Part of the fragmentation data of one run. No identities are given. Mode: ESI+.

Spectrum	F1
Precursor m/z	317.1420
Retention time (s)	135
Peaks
94.0438(4)
122.0403(4)
123.0437(4)
134.0344(4)
139.0372(6)
149.0251(6)
149.0589(25)
167.0371(4)
167.0680(7)
170.9995(4)
171.0989(100)
172.0995(7)
182.0877(4)
185.0813(6)
187.0385(4)
194.0570(8)
195.0611(5)
197.0814(17)
209.0806(13)
210.0797(4)
222.0784(7)
227.0860(7)
252.9348(4)
263.0909(11)
263.1348(4)
270.0611(4)
281.1018(11)
281.1815(6)
$$$$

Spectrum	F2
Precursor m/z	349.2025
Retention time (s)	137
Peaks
97.0305(5)
99.0423(5)
107.0490(6)
110.0377(6)
120.0561(6)
125.0628(14)
127.0336(6)
135.0812(5)
138.0341(6)
139.0399(8)
153.0544(16)
161.1062(5)
167.0705(6)
170.0570(5)
185.0808(100)
186.0824(18)
187.1089(7)
206.0704(5)
211.0755(8)
216.0870(5)
233.0879(6)
236.0751(8)
247.1283(6)
253.0865(10)
256.0573(5)
266.1231(10)
268.0694(6)
284.1832(6)
$$$$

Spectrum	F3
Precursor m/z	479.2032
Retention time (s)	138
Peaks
115.0364(17)
133.0488(29)
151.0408(13)
153.0539(17)
154.0620(13)
167.0710(15)
170.0544(12)
178.0593(16)
182.0559(15)
185.0797(60)
194.0587(31)
195.0625(18)
197.0810(42)
205.0776(13)
209.0814(100)
210.0835(27)
217.0538(12)
227.0915(96)
228.0938(14)
235.0620(14)
251.0884(26)
263.0908(22)
275.1000(13)
281.1029(46)
299.1103(23)
300.1140(20)
311.1153(23)
317.1215(12)
$$$$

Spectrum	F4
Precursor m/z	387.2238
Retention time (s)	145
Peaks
95.0854(13)
105.0669(8)
106.0722(8)
113.0588(8)
119.0848(7)
120.0917(8)
123.0811(12)
124.0846(7)
133.0841(30)
135.1171(12)
136.0744(8)
147.1166(13)
149.0512(9)
149.0931(30)
150.0992(9)
155.0276(8)
155.1093(8)
163.1109(21)
177.1136(13)
189.1322(22)
207.1375(100)
208.1406(11)
221.1334(13)
265.1705(8)
303.1166(11)
371.2271(42)
372.2343(12)
385.1567(8)
$$$$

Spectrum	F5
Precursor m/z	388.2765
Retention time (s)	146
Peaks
95.0851(4)
131.0709(2)
133.0853(26)
134.0894(3)
135.1170(4)
149.0944(6)
163.1113(2)
165.1250(3)
177.1108(24)
178.1152(3)
179.1394(3)
189.1274(5)
191.1420(3)
195.1206(3)
207.1376(30)
208.1389(13)
209.1530(4)
221.1374(5)
225.1487(5)
239.1478(3)
265.1615(2)
283.1752(8)
327.2021(6)
328.1999(3)
353.2141(3)
371.2270(100)
372.2302(17)
373.2329(3)
$$$$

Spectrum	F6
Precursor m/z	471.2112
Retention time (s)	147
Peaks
132.0985(38)
136.0742(36)
168.1592(45)
169.0964(40)
204.0773(36)
210.0869(38)
213.0958(36)
222.1434(42)
226.1946(38)
263.1604(36)
265.1023(38)
277.1420(36)
283.1158(96)
283.1534(100)
286.1606(36)
319.0987(45)
326.1658(38)
342.1448(36)
344.0634(38)
355.2308(36)
362.7003(38)
363.1169(36)
365.1922(49)
377.6676(40)
425.1639(36)
431.9921(49)
454.2384(36)
459.7423(42)
$$$$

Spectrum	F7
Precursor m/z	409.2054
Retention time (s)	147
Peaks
103.0552(69)
107.0510(72)
150.0308(75)
161.0784(75)
163.9932(59)
175.0949(59)
209.0750(75)
214.9981(81)
223.0934(44)
241.1333(62)
260.0284(72)
260.1496(56)
268.0813(66)
279.1613(66)
301.1086(59)
302.1202(59)
303.0851(100)
350.0525(59)
363.0411(59)
368.1235(59)
391.0560(59)
407.1857(47)
$$$$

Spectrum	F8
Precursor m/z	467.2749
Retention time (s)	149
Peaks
96.0440(93)
110.0733(72)
129.0987(62)
135.0442(69)
151.0798(76)
161.0532(79)
164.9213(76)
197.0108(66)
199.0896(97)
202.0792(66)
207.0332(66)
214.1303(69)
248.1481(72)
267.1501(83)
301.1431(100)
302.1272(66)
319.1875(100)
328.1473(72)
361.1760(72)
$$$$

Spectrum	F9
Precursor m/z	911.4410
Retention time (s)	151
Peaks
133.0590(8)
136.0766(15)
143.0780(8)
191.1200(10)
195.0900(7)
211.1154(7)
213.0988(8)
247.1345(8)
266.1133(8)
284.1530(7)
287.1233(8)
288.1248(9)
347.0979(7)
351.1545(8)
366.1009(8)
368.2000(7)
392.1106(7)
444.6876(8)
445.1912(7)
449.1780(13)
467.1871(100)
468.1925(27)
581.1913(8)
634.0834(8)
660.1640(8)
765.2535(8)
843.9745(8)
864.3577(8)
$$$$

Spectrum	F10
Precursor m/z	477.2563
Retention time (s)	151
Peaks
118.0667(61)
217.0701(82)
229.1466(82)
241.0744(82)
263.0864(89)
263.1251(89)
272.0784(68)
300.1470(93)
317.1451(93)
322.1534(86)
399.3006(68)
425.1314(93)
457.2427(100)
460.1732(68)
467.2243(68)
$$$$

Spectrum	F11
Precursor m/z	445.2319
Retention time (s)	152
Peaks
105.0691(6)
107.0861(12)
122.0673(6)
123.0774(6)
130.0545(7)
130.0828(7)
131.0814(6)
141.0685(7)
143.1185(6)
149.0997(6)
156.1079(6)
157.1014(10)
159.0787(11)
159.1106(6)
171.1164(6)
175.0240(6)
177.1107(6)
193.0820(6)
198.1119(6)
199.1102(8)
205.0756(6)
243.0634(6)
247.1316(17)
257.0077(6)
265.1448(100)
266.1457(26)
361.8150(7)
382.6568(6)
$$$$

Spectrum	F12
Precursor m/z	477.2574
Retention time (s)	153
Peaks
105.0325(53)
107.0504(95)
109.0287(44)
110.0671(53)
115.0381(100)
125.0298(49)
128.0692(44)
135.0835(56)
145.0480(49)
149.0948(95)
150.0675(49)
159.0963(49)
164.0290(44)
173.0987(49)
179.0182(47)
194.0501(44)
209.1229(58)
210.1167(51)
234.1208(49)
240.0260(47)
259.0841(49)
275.1335(53)
295.1056(53)
296.1028(56)
303.0438(44)
304.1628(44)
332.1211(47)
428.7341(47)
$$$$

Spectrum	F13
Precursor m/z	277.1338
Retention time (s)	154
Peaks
93.0689(6)
99.0780(6)
103.0552(15)
119.0345(6)
120.0810(94)
132.1034(7)
136.0641(7)
149.0973(7)
157.0716(7)
158.1123(8)
160.0935(7)
164.0545(6)
166.0872(100)
167.0893(14)
186.0886(11)
203.0224(7)
211.1358(7)
215.0685(8)
215.1266(7)
221.0988(8)
231.1121(56)
232.1148(19)
233.1222(7)
233.1635(8)
236.9374(8)
239.1117(7)
259.1162(12)
262.1167(7)
$$$$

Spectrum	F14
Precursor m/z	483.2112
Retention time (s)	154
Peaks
121.0406(47)
129.1040(33)
137.0587(100)
150.0804(51)
166.0827(40)
176.1199(33)
187.1174(35)
195.1046(35)
202.0660(33)
204.1003(37)
204.1258(70)
207.0964(40)
209.1149(44)
247.1347(37)
271.0857(39)
273.1256(33)
275.1138(35)
279.1625(33)
281.1329(33)
282.1459(40)
315.1259(67)
370.1446(40)
395.1599(39)
414.6616(37)
434.1647(42)
479.7616(37)
480.1884(42)
481.1864(40)
$$$$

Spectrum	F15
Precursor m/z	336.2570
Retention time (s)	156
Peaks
96.0889(15)
102.0968(17)
122.0686(15)
123.0878(14)
124.0447(15)
131.0473(15)
143.0709(20)
151.0482(15)
151.0653(15)
171.1113(18)
199.1326(70)
215.0596(15)
217.1443(100)
218.1436(15)
219.1546(15)
236.1179(16)
273.1782(14)
277.1125(15)
293.0799(15)
301.2986(15)
307.1138(16)
334.2157(12)
$$$$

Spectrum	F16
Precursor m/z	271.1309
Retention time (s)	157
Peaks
110.1006(84)
139.1119(56)
147.0289(84)
184.0219(88)
189.0233(76)
197.1171(92)
203.1046(80)
205.1925(76)
219.2021(96)
221.0811(76)
221.1153(88)
233.1214(80)
239.1311(72)
254.2044(84)
263.0994(76)
269.1220(100)
269.1710(80)
$$$$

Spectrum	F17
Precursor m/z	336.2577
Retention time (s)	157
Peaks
101.0469(26)
102.0908(27)
109.1015(25)
120.1019(35)
135.0374(25)
153.0487(29)
155.1044(34)
199.1327(38)
217.1429(100)
218.1556(29)
229.0745(26)
237.0170(29)
237.1364(26)
261.1456(32)
273.0731(26)
274.2078(29)
297.0792(35)
301.1745(27)
306.1078(25)
$$$$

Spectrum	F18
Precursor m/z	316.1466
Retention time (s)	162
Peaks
105.0336(21)
115.0532(8)
117.0575(7)
127.0543(9)
128.0633(7)
130.0645(14)
131.0485(10)
132.0809(7)
149.0592(28)
151.0690(8)
152.0583(8)
153.0692(9)
188.0676(16)
194.0739(10)
195.0816(8)
199.1299(8)
211.0745(32)
212.0765(12)
215.0839(7)
225.0896(22)
237.0909(21)
241.0843(12)
251.1545(8)
270.1243(14)
279.1378(100)
280.1425(30)
297.1500(24)
298.1134(7)
$$$$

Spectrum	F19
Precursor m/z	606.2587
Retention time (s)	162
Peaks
108.0573(43)
114.0977(38)
128.0692(33)
141.0685(38)
144.0882(36)
191.0651(41)
194.0695(36)
201.1190(41)
224.1155(33)
229.0834(39)
249.1167(38)
251.0726(41)
261.0876(57)
265.1400(39)
267.1230(34)
279.1417(34)
284.1028(34)
297.1665(38)
303.0612(36)
365.1367(100)
393.2274(36)
395.1322(38)
401.6998(48)
447.2194(44)
590.1746(48)
603.2131(57)
603.7145(39)
604.0738(38)
$$$$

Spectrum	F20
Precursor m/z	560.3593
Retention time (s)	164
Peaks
99.0444(6)
120.0801(5)
125.0580(6)
133.0876(6)
139.0733(5)
155.0678(7)
177.1125(10)
178.1097(5)
179.1221(5)
181.0511(19)
199.1067(6)
201.0528(5)
224.1067(7)
228.1577(6)
243.1209(7)
261.1342(6)
290.1399(5)
330.1568(6)
343.0991(11)
349.1835(8)
393.2204(8)
467.1903(6)
507.4902(5)
538.9476(6)
543.3016(100)
544.3011(27)
545.3124(5)
557.0938(6)
$$$$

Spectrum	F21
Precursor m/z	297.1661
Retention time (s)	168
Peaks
165.0748(10)
171.0644(7)
178.0807(17)
181.0656(9)
189.0698(10)
191.0833(7)
197.0589(8)
202.0771(13)
211.0730(12)
215.0924(8)
218.0744(10)
223.0737(20)
223.1113(11)
224.0739(7)
228.0884(7)
235.0780(7)
237.0900(55)
238.0959(7)
243.1191(9)
251.1041(7)
251.1417(12)
257.2457(31)
258.2403(9)
261.1289(47)
262.1320(11)
275.2537(10)
279.1373(100)
280.1414(27)
$$$$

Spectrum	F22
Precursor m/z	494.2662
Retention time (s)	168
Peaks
155.0795(8)
179.0847(8)
184.0918(8)
194.0750(10)
197.1253(8)
206.1018(10)
211.0765(12)
215.0815(11)
219.0775(11)
221.0868(9)
223.1098(16)
224.0827(13)
233.0970(8)
237.0861(29)
249.0900(8)
250.0969(13)
250.1378(8)
251.1059(10)
261.1310(13)
262.1262(8)
279.1364(63)
280.1440(19)
291.0649(8)
297.1496(100)
298.1518(23)
330.1529(8)
475.2517(8)
492.2173(11)
$$$$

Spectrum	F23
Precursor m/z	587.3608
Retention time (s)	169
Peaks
93.0439(47)
99.0454(33)
133.0839(100)
151.0920(36)
155.0735(34)
156.0763(39)
161.1112(34)
167.0704(42)
173.0751(70)
175.0913(33)
177.0560(36)
177.1107(64)
191.1089(38)
195.1250(39)
221.1346(33)
239.1560(64)
240.1522(33)
243.1249(64)
263.1378(36)
287.0896(34)
289.1628(36)
305.1615(98)
310.1172(39)
312.1055(36)
380.0709(36)
389.2222(36)
393.2112(72)
481.2736(58)
$$$$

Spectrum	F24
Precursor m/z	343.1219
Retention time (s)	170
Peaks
97.0288(5)
105.0321(7)
106.0345(2)
110.0357(5)
121.0263(2)
125.0239(3)
127.0404(10)
140.0459(5)
143.1073(2)
145.0507(4)
153.0505(4)
155.0699(8)
163.0752(24)
164.0839(2)
181.0502(100)
182.0532(14)
183.0644(3)
183.1113(2)
193.0433(2)
199.0619(8)
210.1661(2)
270.0555(2)
283.0829(2)
325.0916(18)
326.0947(6)
327.0983(2)
341.1922(5)
$$$$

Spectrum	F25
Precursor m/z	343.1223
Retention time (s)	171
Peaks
97.0293(10)
105.0340(24)
107.0861(7)
109.0309(6)
109.0662(11)
118.0556(6)
127.0407(7)
127.0745(6)
128.0400(6)
140.0469(11)
145.0484(11)
152.0836(6)
153.0536(10)
155.0696(9)
163.0766(63)
181.0500(100)
182.0513(7)
183.0576(10)
199.0597(8)
201.0089(6)
225.1137(6)
245.0886(7)
270.0543(7)
283.0784(9)
325.0940(15)
325.2297(6)
326.0976(9)
341.1929(6)
$$$$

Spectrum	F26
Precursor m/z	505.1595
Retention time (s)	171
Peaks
98.0595(8)
109.0973(7)
115.0554(6)
121.0997(7)
129.1035(15)
133.0999(8)
134.1020(7)
137.0994(16)
152.1081(7)
181.0460(9)
191.1427(20)
209.1527(100)
210.1568(14)
211.1676(8)
283.1587(7)
300.0335(9)
307.1591(7)
312.1902(8)
318.1870(7)
325.0971(9)
345.0972(7)
371.2002(19)
392.1424(9)
406.1993(9)
429.1568(7)
452.5202(7)
476.6704(7)
496.3903(7)
$$$$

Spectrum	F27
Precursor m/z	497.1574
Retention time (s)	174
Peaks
93.0343(3)
97.0286(4)
123.0114(4)
123.0404(4)
125.0560(7)
133.0600(4)
135.0373(4)
138.0318(4)
140.0462(5)
153.0547(6)
153.0880(4)
171.0629(4)
181.0500(100)
182.0532(22)
198.9271(3)
199.0589(14)
221.0248(3)
225.1017(4)
249.1170(4)
265.0669(3)
267.0905(4)
267.1653(4)
297.1402(7)
323.9008(3)
325.0900(15)
326.0996(4)
333.0747(4)
343.1034(18)
$$$$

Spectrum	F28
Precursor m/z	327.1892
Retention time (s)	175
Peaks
101.0979(4)
102.0546(3)
103.0734(3)
105.0386(4)
107.0705(17)
137.0576(3)
139.1130(3)
159.1163(2)
163.1324(100)
164.1382(8)
182.1091(3)
185.0904(3)
212.0806(2)
224.0648(2)
251.1009(3)
267.2660(14)
268.2625(5)
269.0501(2)
283.0448(3)
285.2805(18)
287.0728(3)
303.2850(4)
307.1906(2)
316.6849(4)
317.1379(3)
317.6869(3)
325.0753(2)
325.1925(4)
$$$$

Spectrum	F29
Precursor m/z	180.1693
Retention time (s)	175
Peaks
101.0928(6)
106.8948(7)
107.0693(70)
108.0738(6)
111.0056(5)
116.9633(5)
119.0574(7)
123.1142(5)
123.8986(5)
126.0433(5)
128.0602(5)
129.0235(6)
141.0897(5)
145.0256(4)
153.0682(6)
154.0732(15)
163.0308(9)
163.1319(100)
164.1362(14)
165.1407(5)
175.0660(7)
$$$$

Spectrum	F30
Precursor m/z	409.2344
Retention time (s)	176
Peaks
107.0470(6)
111.0106(11)
113.0267(13)
127.0050(7)
127.0453(6)
129.0202(10)
129.1040(6)
131.0371(6)
134.9727(6)
147.0300(12)
149.0450(15)
155.0746(6)
175.0641(7)
191.1393(6)
202.1282(6)
213.1047(6)
217.0555(6)
219.0890(7)
229.1407(6)
246.1854(6)
247.0843(100)
248.0921(7)
265.0969(24)
266.0908(6)
313.1375(8)
327.1327(7)
363.2038(14)
389.0774(6)
$$$$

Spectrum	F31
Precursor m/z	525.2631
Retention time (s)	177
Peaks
122.0355(7)
133.0644(10)
135.0826(8)
137.0588(91)
138.0660(18)
145.0659(9)
149.0592(8)
152.0835(6)
163.0762(21)
175.0739(6)
181.0493(38)
187.0734(6)
189.0910(9)
202.9884(6)
203.1030(7)
207.1033(8)
209.0954(6)
267.1566(6)
295.1338(25)
296.1367(12)
327.1592(100)
328.1603(22)
343.1019(10)
345.1679(18)
365.1374(24)
369.1728(11)
370.0948(6)
425.2832(6)
$$$$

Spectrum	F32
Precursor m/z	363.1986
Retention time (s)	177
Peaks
91.0537(14)
105.0319(9)
105.0692(8)
107.0861(8)
109.0641(9)
115.0569(9)
122.0369(26)
123.0415(9)
131.0499(11)
133.0645(28)
137.0598(100)
138.0627(15)
151.0755(12)
152.0565(8)
161.0620(9)
163.0754(52)
164.0776(15)
182.1119(8)
201.0865(14)
203.1073(12)
233.0789(9)
235.0638(8)
252.0826(16)
263.1139(16)
282.0925(22)
291.0945(17)
295.1322(71)
327.1563(16)
$$$$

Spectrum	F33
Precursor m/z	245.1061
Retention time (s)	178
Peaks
105.0732(14)
107.0531(12)
115.0542(82)
125.0958(71)
126.0991(10)
127.0407(12)
129.0204(20)
135.0788(9)
136.0835(11)
149.0972(13)
151.1165(10)
153.0910(14)
160.0707(14)
170.0595(100)
171.0598(9)
171.1014(76)
172.1008(20)
175.0686(12)
185.1115(9)
189.1127(61)
190.1107(18)
219.0900(32)
225.0568(12)
227.1273(77)
228.1287(25)
229.1585(10)
237.1021(9)
243.0687(10)
$$$$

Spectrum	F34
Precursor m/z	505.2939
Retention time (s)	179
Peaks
109.1018(15)
110.1046(8)
119.0862(8)
123.0833(9)
123.1208(13)
125.0987(8)
135.1148(19)
136.1183(8)
137.1036(9)
159.1113(9)
172.1087(7)
175.1505(21)
183.1005(8)
193.1013(7)
193.1582(25)
201.1315(9)
211.1684(100)
212.1733(35)
234.0166(8)
237.0597(7)
322.1212(8)
373.2271(19)
374.2254(8)
382.0775(9)
418.9557(8)
468.2734(10)
492.7599(8)
497.7063(9)
$$$$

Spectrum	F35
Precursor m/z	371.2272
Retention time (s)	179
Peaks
105.0689(21)
107.0843(9)
109.1014(10)
115.0532(7)
119.0836(14)
121.0985(15)
122.0746(11)
133.1017(67)
134.1039(23)
135.0812(20)
135.1158(8)
137.0955(47)
145.0538(8)
149.1318(21)
151.1067(7)
161.1314(7)
165.1239(9)
177.1107(7)
191.1426(77)
192.1422(11)
209.1096(7)
209.1545(100)
210.1559(15)
211.1670(10)
270.0848(7)
339.1506(7)
356.1346(7)
369.2247(18)
$$$$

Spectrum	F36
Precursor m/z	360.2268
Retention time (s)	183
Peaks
99.0432(25)
105.0323(48)
111.0437(16)
122.0663(18)
130.0727(18)
133.0858(54)
163.0741(65)
166.0956(19)
167.0697(25)
177.1134(24)
185.1139(26)
197.1109(62)
208.1046(23)
217.0877(17)
219.1227(40)
229.1315(17)
239.1489(24)
241.1344(100)
263.1463(54)
269.1447(17)
285.1607(18)
305.1590(26)
307.1743(24)
320.0728(20)
327.2003(33)
338.1930(28)
343.1524(37)
349.1829(21)
$$$$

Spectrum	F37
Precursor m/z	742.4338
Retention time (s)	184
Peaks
151.0823(43)
163.0679(36)
167.0715(37)
199.0672(48)
223.1046(46)
227.0687(43)
227.1885(34)
265.1047(100)
266.1101(71)
274.9685(34)
317.0919(37)
325.1578(34)
335.1788(36)
343.0134(37)
356.1233(36)
397.1898(50)
401.1565(39)
415.0946(41)
425.2379(43)
432.1411(34)
502.2318(37)
545.6696(46)
554.0051(41)
563.7578(43)
662.1731(37)
702.2263(37)
718.7975(50)
724.1217(43)
$$$$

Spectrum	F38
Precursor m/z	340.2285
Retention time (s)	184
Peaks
102.0682(23)
105.0325(26)
124.0803(9)
133.0855(100)
134.0876(19)
146.0950(14)
155.0980(47)
163.0748(36)
168.1061(21)
171.0982(8)
175.0960(12)
176.0988(8)
177.1122(76)
179.1193(10)
199.1236(66)
221.1377(67)
222.1409(14)
223.1581(11)
239.1470(12)
243.1539(28)
263.1537(8)
265.1616(28)
296.1887(9)
309.1952(12)
318.1927(11)
318.6942(8)
338.1088(31)
338.1949(16)
$$$$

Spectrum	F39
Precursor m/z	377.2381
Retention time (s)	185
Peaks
97.1011(4)
107.0859(4)
108.0913(3)
122.0664(3)
125.0965(13)
126.0991(3)
131.0677(3)
146.0373(3)
147.0433(3)
150.0647(3)
153.0910(4)
161.0633(3)
163.0755(3)
164.0748(3)
170.0596(3)
171.1014(100)
172.1024(8)
173.1051(3)
179.0732(3)
181.0857(3)
189.1121(60)
190.1143(8)
194.1609(3)
248.1391(29)
262.1423(3)
304.1558(4)
347.1609(3)
375.2081(4)
$$$$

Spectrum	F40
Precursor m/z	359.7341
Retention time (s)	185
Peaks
102.0686(8)
105.0328(23)
133.0831(20)
133.1059(9)
153.1002(10)
163.0750(79)
166.0887(9)
188.1035(13)
210.1151(14)
232.1316(14)
233.0697(12)
254.1448(12)
285.1609(9)
288.6819(9)
294.1864(12)
298.1731(13)
326.2343(9)
329.1891(10)
340.2054(61)
340.7090(33)
341.2158(22)
341.7123(10)
343.1521(11)
346.1615(9)
348.7216(24)
351.2000(100)
351.7051(22)
352.2023(14)
$$$$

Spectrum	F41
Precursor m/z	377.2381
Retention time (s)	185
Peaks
109.1014(9)
117.0686(7)
122.0619(5)
123.0789(6)
125.0958(9)
126.0991(6)
132.1328(6)
133.0645(5)
137.0594(11)
152.0589(6)
153.0887(14)
171.1011(100)
172.1025(22)
179.0660(5)
189.1122(74)
190.1140(10)
191.0704(7)
213.1713(6)
248.1400(22)
261.1774(6)
287.1401(6)
303.1104(5)
330.1492(5)
331.1885(9)
343.2195(5)
355.1971(8)
359.1687(10)
377.2389(5)
$$$$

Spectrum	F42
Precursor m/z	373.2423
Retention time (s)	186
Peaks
91.0536(3)
97.0657(3)
105.0718(6)
107.0858(5)
109.1020(10)
110.1031(5)
119.0848(9)
120.0891(5)
123.0806(3)
127.0363(6)
133.1002(11)
135.1171(35)
137.0952(11)
146.0300(3)
149.1344(5)
175.1482(16)
176.1510(5)
177.0577(3)
185.1161(11)
187.1172(3)
191.1433(14)
192.1481(4)
193.1578(25)
209.1532(4)
211.1693(100)
212.1724(14)
213.1713(3)
294.2039(3)
$$$$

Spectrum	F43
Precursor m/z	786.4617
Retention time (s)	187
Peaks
111.0726(57)
129.0971(71)
133.0874(77)
199.1120(54)
203.0249(54)
254.1279(66)
280.1187(57)
288.1583(54)
289.0466(66)
294.1288(71)
300.1501(54)
305.1524(54)
335.1494(69)
343.1936(54)
365.1503(66)
371.1278(57)
374.1866(57)
386.1881(60)
395.1974(71)
412.2072(63)
445.1779(60)
514.3335(54)
599.3232(66)
607.2928(60)
616.0106(63)
717.2255(60)
782.4571(100)
783.4736(60)
$$$$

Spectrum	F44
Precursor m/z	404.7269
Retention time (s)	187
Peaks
125.0630(13)
133.0819(14)
149.9748(12)
186.1014(18)
209.0796(15)
219.0840(14)
219.1164(13)
228.1333(15)
230.1165(15)
248.2671(13)
267.0415(12)
271.0952(16)
271.1443(23)
319.1661(13)
325.0894(13)
326.1406(13)
332.6681(14)
351.2149(14)
371.7025(14)
384.1472(15)
391.1878(23)
393.2118(77)
393.7099(100)
394.2166(47)
401.7261(19)
402.2244(43)
402.7300(24)
403.1377(13)
$$$$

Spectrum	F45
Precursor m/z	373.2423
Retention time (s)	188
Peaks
109.1019(18)
110.1025(5)
119.0864(7)
123.0802(6)
123.1170(7)
124.0798(9)
125.0868(5)
133.0860(28)
134.0883(8)
135.1131(16)
144.0761(8)
146.0919(9)
153.1247(6)
155.0983(7)
166.0917(7)
175.1486(15)
177.1116(31)
193.1588(32)
194.1613(9)
199.1243(7)
209.1543(10)
211.1686(100)
212.1724(22)
213.1800(8)
219.0693(5)
221.1349(14)
243.1522(7)
371.1703(5)
$$$$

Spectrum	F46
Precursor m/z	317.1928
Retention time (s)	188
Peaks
99.0423(6)
105.0352(8)
107.0487(100)
108.0503(15)
108.0841(6)
115.0531(7)
131.0506(7)
131.0858(6)
133.0648(20)
134.0672(7)
145.0663(6)
146.0732(6)
147.0827(8)
149.0614(20)
165.0898(7)
175.1014(6)
176.1172(6)
177.0709(7)
183.0950(6)
187.0845(6)
187.1103(29)
195.1094(6)
202.1082(6)
230.1015(6)
256.2654(6)
277.0294(6)
281.1541(12)
282.1534(11)
$$$$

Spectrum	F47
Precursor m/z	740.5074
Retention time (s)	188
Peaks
133.0867(22)
177.1087(22)
183.1138(13)
196.9521(15)
220.0857(14)
225.0448(13)
265.1378(13)
265.1596(19)
266.1100(13)
309.1904(18)
320.1757(11)
353.2190(15)
367.1095(12)
400.2503(12)
441.2706(13)
492.3096(13)
496.2125(12)
513.2880(17)
530.3319(12)
543.2941(12)
577.2292(14)
680.4073(12)
723.4406(100)
724.4382(33)
725.4295(18)
726.4183(14)
737.4337(18)
738.0495(12)
$$$$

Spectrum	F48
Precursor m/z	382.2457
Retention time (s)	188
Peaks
99.0482(5)
109.0287(4)
111.0461(4)
133.0849(20)
166.0906(4)
175.0975(4)
177.1136(6)
188.1034(13)
197.1112(6)
210.1136(11)
219.1244(8)
232.1273(11)
237.1085(4)
261.7914(6)
268.0920(4)
287.1450(5)
298.6847(4)
317.1448(4)
341.0901(4)
349.1803(4)
362.7216(17)
363.2183(11)
371.2350(7)
373.2139(100)
373.7140(35)
374.2159(19)
379.2650(4)
380.2030(6)
$$$$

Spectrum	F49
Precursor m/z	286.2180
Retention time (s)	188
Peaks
97.1010(15)
103.0491(13)
103.0733(17)
105.0691(14)
113.0594(14)
126.0968(15)
128.0601(15)
131.0836(18)
133.0966(13)
135.1204(14)
136.0812(17)
139.1481(17)
144.0987(25)
151.0739(10)
167.1437(11)
169.1235(11)
173.0829(14)
204.0347(19)
227.1258(100)
228.1327(17)
229.0892(17)
238.0535(12)
251.1187(12)
252.1636(14)
267.2138(16)
268.1636(14)
268.2580(22)
$$$$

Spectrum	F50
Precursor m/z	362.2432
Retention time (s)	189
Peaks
105.0332(30)
131.0670(17)
133.0842(84)
134.0906(21)
146.0917(14)
155.0974(47)
163.0744(100)
164.0787(14)
168.1102(16)
177.1125(84)
195.1261(31)
200.1233(26)
221.1375(43)
222.1410(16)
239.0943(15)
243.1501(33)
252.2015(13)
257.1061(13)
265.1662(35)
308.2260(13)
309.1858(14)
318.6905(14)
326.2358(17)
343.1542(17)
346.2242(16)
351.2162(14)
351.6986(13)
360.1709(13)
$$$$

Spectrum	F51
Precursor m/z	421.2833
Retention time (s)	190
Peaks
129.0524(4)
131.0711(4)
133.0859(7)
155.0679(4)
208.0975(4)
219.1240(4)
230.1128(6)
261.1305(4)
263.1507(6)
274.1408(8)
285.1665(5)
293.6769(4)
296.1489(6)
315.6864(4)
347.1682(4)
351.2021(4)
391.1996(4)
404.2339(24)
404.7338(22)
405.2315(5)
405.7399(4)
412.7465(73)
413.2482(23)
413.7467(6)
415.2228(100)
415.7249(34)
416.2277(9)
419.2266(4)
$$$$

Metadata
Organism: Homo sapiens
Instrument: maXis
Material: skin swab
Project: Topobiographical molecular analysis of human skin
